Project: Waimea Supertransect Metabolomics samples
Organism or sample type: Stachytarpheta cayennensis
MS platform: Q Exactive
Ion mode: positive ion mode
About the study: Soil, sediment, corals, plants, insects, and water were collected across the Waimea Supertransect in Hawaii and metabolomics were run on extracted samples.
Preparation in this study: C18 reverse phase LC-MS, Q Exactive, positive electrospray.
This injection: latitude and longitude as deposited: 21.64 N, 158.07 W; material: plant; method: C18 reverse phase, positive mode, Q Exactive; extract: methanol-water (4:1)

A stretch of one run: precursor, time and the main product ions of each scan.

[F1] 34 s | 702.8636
m/z	intensité (%)
90.9773	40
158.9643	49
226.9518	100
294.9393	5
362.9265	19
430.9135	6

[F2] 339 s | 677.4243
m/z	intensité (%)
76.0034	1
164.1160	2
179.0679	3
233.1154	7
251.1260	3
277.0506	2
291.1211	15
309.1324	3
311.2211	5
371.1850	4
389.1936	45
389.2426	3
407.2040	19
469.9676	2
498.8513	2
521.3466	5
579.3542	5
677.4248	100

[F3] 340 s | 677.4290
m/z	intensité (%)
142.0006	7
207.0618	8
233.1138	13
291.1204	29
315.0494	8
389.1946	100
407.2037	41
515.3206	40
620.1265	9

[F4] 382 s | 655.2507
m/z	intensité (%)
88.0745	5
106.9530	7
329.3018	7
464.1965	6
537.2252	100
561.2209	9
581.2141	63
611.2642	13
622.1421	8
655.2538	14

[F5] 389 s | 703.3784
m/z	intensité (%)
76.0476	5
160.9706	7
191.0348	6
266.7695	8
287.1944	12
295.0928	11
306.2533	7
334.3572	8
699.3671	9
703.3765	100

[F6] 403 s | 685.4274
m/z	intensité (%)
129.9549	2
211.0706	12
213.0506	7
279.0982	3
287.1961	40
297.1090	6
315.1912	6
333.2013	54
333.2395	4
371.1845	7
379.1874	6
389.1945	15
397.1980	9
399.2137	3
415.2072	4
499.4375	2
667.4178	17
685.4270	100

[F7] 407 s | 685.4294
m/z	intensité (%)
79.9690	2
221.7709	2
254.7219	2
273.1106	9
291.1190	4
333.2029	3
346.3301	3
371.1827	19
389.1938	57
685.4290	100

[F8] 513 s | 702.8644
m/z	intensité (%)
90.9773	44
158.9643	51
226.9518	100
294.9400	4
362.9257	15
430.9144	5
498.1816	2

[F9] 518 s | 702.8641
m/z	intensité (%)
90.9772	43
158.9643	53
226.9516	100
294.9395	4
362.9265	17
430.9161	4

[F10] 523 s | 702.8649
m/z	intensité (%)
90.9773	42
158.9642	49
226.9517	100
294.9384	4
362.9265	19
430.9137	3

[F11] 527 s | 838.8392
m/z	intensité (%)
90.9772	30
158.9642	44
226.9518	100
280.8782	2
289.9592	2
294.9401	6
362.9273	25
382.9272	2
430.9146	16
483.2439	2
647.5316	2
703.0093	3
788.4399	2

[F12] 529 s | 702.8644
m/z	intensité (%)
90.9773	38
158.9643	52
226.9517	100
294.9390	3
362.9267	18
430.9140	4

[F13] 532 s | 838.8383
m/z	intensité (%)
90.9773	29
158.9643	45
203.0352	2
226.9518	100
362.9269	23
430.9134	18
456.9505	2
537.0502	2
630.7955	2
708.8045	2
777.5505	3

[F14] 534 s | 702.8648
m/z	intensité (%)
90.9773	37
158.9644	48
226.9517	100
294.9389	3
362.9266	19
430.9154	4

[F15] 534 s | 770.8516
m/z	intensité (%)
90.9772	40
94.1229	2
158.9641	47
226.9518	100
362.9260	19
430.9144	7
552.6860	3

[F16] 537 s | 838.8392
m/z	intensité (%)
90.9772	28
91.9462	2
158.9643	43
196.8390	2
226.9517	100
294.9389	5
362.9269	24
430.9154	17

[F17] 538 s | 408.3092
m/z	intensité (%)
81.0192	84
94.0270	39
108.0425	12
122.0585	7
136.0736	11
150.0891	21
151.0980	4
164.1046	20
178.1207	15
192.1361	14
206.1522	16
220.1673	4
221.1754	28
236.1634	6
248.1628	10
250.1781	100
266.1727	28
406.2926	4

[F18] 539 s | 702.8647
m/z	intensité (%)
90.9772	37
158.9643	51
226.9517	100
294.9391	5
362.9269	17
430.9154	4

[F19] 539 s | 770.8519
m/z	intensité (%)
90.9773	31
158.9642	44
226.9518	100
294.9390	3
362.9271	17
430.9148	10
462.4462	2

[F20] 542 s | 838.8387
m/z	intensité (%)
90.9772	32
158.9643	42
226.9517	100
294.9404	4
362.9265	23
430.9141	18

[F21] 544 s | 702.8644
m/z	intensité (%)
90.9773	40
158.9643	50
226.9517	100
294.9410	4
362.9266	19
430.9156	5

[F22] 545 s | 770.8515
m/z	intensité (%)
90.9772	39
158.9643	54
186.1044	2
226.9516	100
275.3437	2
294.9389	4
362.9272	22
430.9131	9
728.5208	3

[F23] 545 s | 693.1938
m/z	intensité (%)
80.9485	10
90.9774	11
158.9643	13
216.9230	17
226.9518	25
352.8981	8
420.2318	8
421.2398	35
434.2459	8
435.2560	7
449.2721	16
479.2450	24
493.2603	71
507.2773	17
551.2640	6
566.2906	55
620.1727	7
693.1944	100

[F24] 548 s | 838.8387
m/z	intensité (%)
90.9773	27
158.9644	45
226.9518	100
294.9401	4
362.9275	24
430.9150	18
621.3936	2

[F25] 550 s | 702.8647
m/z	intensité (%)
90.9772	38
158.9642	46
226.9517	100
294.9391	4
362.9260	15
430.9160	4

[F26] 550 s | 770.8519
m/z	intensité (%)
90.9773	33
158.9644	43
226.9518	100
294.9413	2
362.9266	16
430.9142	9

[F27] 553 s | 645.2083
m/z	intensité (%)
420.2340	5
421.2387	18
433.2412	4
434.2439	2
435.2563	4
449.2703	10
478.2320	1
479.2465	8
485.1357	2
493.2607	32
494.2672	3
499.1464	9
507.2785	8
551.2669	4
565.2852	2
566.2898	36
572.1796	6
645.2082	100

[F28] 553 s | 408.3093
m/z	intensité (%)
81.0192	85
94.0269	38
95.0347	5
108.0424	16
122.0581	13
136.0737	12
150.0895	13
151.0967	5
164.1050	18
178.1209	24
192.1365	13
206.1520	15
221.1753	34
236.1623	8
248.1634	11
250.1781	100
266.1732	13
268.1060	4

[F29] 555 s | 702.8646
m/z	intensité (%)
90.9773	36
158.9643	44
226.9518	100
294.9395	4
362.9265	18
430.9148	4

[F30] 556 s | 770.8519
m/z	intensité (%)
90.9773	32
158.9643	46
226.9518	100
294.9404	3
362.9265	16
430.9138	9

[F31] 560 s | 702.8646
m/z	intensité (%)
90.9773	42
158.9642	50
226.9518	100
294.9395	5
362.9267	15
430.9149	4

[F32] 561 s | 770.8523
m/z	intensité (%)
90.9773	37
158.9643	52
226.9518	100
294.9392	3
362.9263	19
430.9158	6

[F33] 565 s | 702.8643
m/z	intensité (%)
90.9773	38
158.9643	43
226.9517	100
294.9385	4
362.9269	17
430.9144	3

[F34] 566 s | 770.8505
m/z	intensité (%)
90.9772	36
158.9643	46
226.9518	100
294.9389	3
362.9266	17
430.9131	9

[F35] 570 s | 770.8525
m/z	intensité (%)
90.9772	35
158.9643	49
226.9517	100
294.9395	4
362.9272	20
430.9138	9

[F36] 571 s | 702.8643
m/z	intensité (%)
90.9773	40
158.9643	51
226.9517	100
294.9391	5
362.9266	18
430.9135	5

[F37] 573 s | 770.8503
m/z	intensité (%)
90.9773	40
158.9642	49
226.9517	100
294.9405	4
362.9265	18
430.9144	8

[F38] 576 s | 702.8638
m/z	intensité (%)
90.9773	39
158.9643	49
226.9518	100
294.9395	4
362.9265	19
430.9142	5

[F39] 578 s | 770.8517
m/z	intensité (%)
90.9773	34
158.9643	43
226.9517	100
294.9390	3
362.9262	19
430.9142	10

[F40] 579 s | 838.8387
m/z	intensité (%)
90.9772	33
158.9643	44
226.9516	100
294.9379	3
362.9265	24
430.9149	14

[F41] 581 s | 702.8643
m/z	intensité (%)
90.9773	40
158.9643	52
226.9517	100
294.9389	4
362.9267	17
430.9155	5

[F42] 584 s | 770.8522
m/z	intensité (%)
90.9773	34
158.9643	48
226.9518	100
294.9388	3
362.9268	18
430.9136	9

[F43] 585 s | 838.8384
m/z	intensité (%)
90.9773	28
158.9643	41
226.9518	100
294.9371	3
362.9264	23
430.9139	17

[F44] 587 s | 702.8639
m/z	intensité (%)
90.9773	40
158.9643	49
226.9518	100
294.9387	4
362.9267	18
430.9137	4

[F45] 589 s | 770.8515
m/z	intensité (%)
90.9773	32
158.9642	46
226.9518	100
294.9382	3
362.9266	18
430.9149	10

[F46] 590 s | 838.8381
m/z	intensité (%)
90.9772	29
158.9642	41
226.9517	100
294.9394	5
362.9266	24
430.9141	16

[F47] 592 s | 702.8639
m/z	intensité (%)
90.9773	40
158.9643	50
226.9517	100
294.9384	4
362.9265	18
430.9148	4

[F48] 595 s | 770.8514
m/z	intensité (%)
90.9773	40
158.9643	52
226.9518	100
294.9395	4
362.9268	19
430.9142	9

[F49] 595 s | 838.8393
m/z	intensité (%)
90.9772	31
158.9643	47
226.9517	100
294.9382	4
362.9264	25
430.9144	18
498.8982	2

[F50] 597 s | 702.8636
m/z	intensité (%)
90.9772	39
158.9643	47
226.9517	100
294.9391	3
362.9264	16
430.9134	4

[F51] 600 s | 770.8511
m/z	intensité (%)
90.9773	34
158.9643	47
226.9518	100
294.9396	3
362.9266	17
430.9140	9

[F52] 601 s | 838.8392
m/z	intensité (%)
90.9773	29
158.9642	42
226.9517	100
294.9397	4
362.9264	24
430.9141	16

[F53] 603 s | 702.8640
m/z	intensité (%)
90.9773	38
158.9643	53
226.9518	100
294.9391	5
362.9268	18
430.9150	4

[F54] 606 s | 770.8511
m/z	intensité (%)
90.9773	37
158.9643	47
226.9518	100
294.9381	3
362.9264	19
430.9140	8

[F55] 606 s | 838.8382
m/z	intensité (%)
90.9773	31
158.9643	45
226.9518	100
294.9386	3
362.9266	23
430.9143	19

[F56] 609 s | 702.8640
m/z	intensité (%)
90.9773	38
158.9643	49
226.9518	100
294.9384	4
362.9268	16
430.9142	5

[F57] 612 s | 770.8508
m/z	intensité (%)
90.9773	35
158.9643	47
226.9518	100
294.9395	3
362.9268	18
430.9152	9

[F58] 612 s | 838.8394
m/z	intensité (%)
90.9773	29
158.9644	42
226.9518	100
294.9395	4
362.9269	20
430.9138	16

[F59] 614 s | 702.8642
m/z	intensité (%)
90.9773	38
158.9643	50
226.9518	100
294.9396	4
362.9266	16
430.9153	4

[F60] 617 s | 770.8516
m/z	intensité (%)
90.9773	34
158.9642	44
226.9517	100
294.9388	4
362.9266	21
430.9143	9

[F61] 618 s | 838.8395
m/z	intensité (%)
90.9772	32
158.9642	43
226.9517	100
294.9395	4
362.9266	21
430.9141	16
498.8990	2

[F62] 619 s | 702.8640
m/z	intensité (%)
90.9773	40
158.9642	51
226.9517	100
294.9388	4
362.9262	17
430.9137	4

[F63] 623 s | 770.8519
m/z	intensité (%)
90.9773	32
158.9643	47
226.9517	100
294.9391	3
362.9268	18
430.9142	10

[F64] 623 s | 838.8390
m/z	intensité (%)
90.9773	30
158.9643	40
226.9517	100
294.9389	4
362.9265	21
430.9143	15

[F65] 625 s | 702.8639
m/z	intensité (%)
90.9773	38
158.9643	49
226.9517	100
294.9397	4
362.9266	20
430.9140	4

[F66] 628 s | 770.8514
m/z	intensité (%)
90.9772	36
158.9643	47
226.9517	100
294.9395	3
362.9266	19
430.9143	10

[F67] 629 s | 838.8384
m/z	intensité (%)
90.9772	31
158.9643	45
226.9517	100
294.9393	4
362.9266	21
430.9143	16

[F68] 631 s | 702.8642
m/z	intensité (%)
90.9772	39
158.9643	52
226.9518	100
294.9391	4
362.9266	18
430.9142	4

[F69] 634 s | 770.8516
m/z	intensité (%)
90.9773	35
158.9643	46
226.9518	100
294.9380	3
362.9264	21
430.9138	9

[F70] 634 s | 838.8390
m/z	intensité (%)
90.9773	29
158.9643	48
226.9517	100
294.9399	4
362.9270	23
430.9137	17

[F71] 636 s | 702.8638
m/z	intensité (%)
90.9772	41
158.9642	51
226.9517	100
294.9394	5
362.9264	19
430.9141	5

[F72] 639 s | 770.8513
m/z	intensité (%)
90.9773	33
158.9643	47
226.9517	100
294.9402	3
362.9265	19
430.9138	8

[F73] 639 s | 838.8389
m/z	intensité (%)
90.9772	32
158.9643	42
226.9516	100
294.9386	4
362.9265	24
430.9145	17
498.9000	3

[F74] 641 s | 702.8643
m/z	intensité (%)
90.9773	39
158.9643	52
226.9518	100
294.9389	5
362.9266	19
430.9144	5
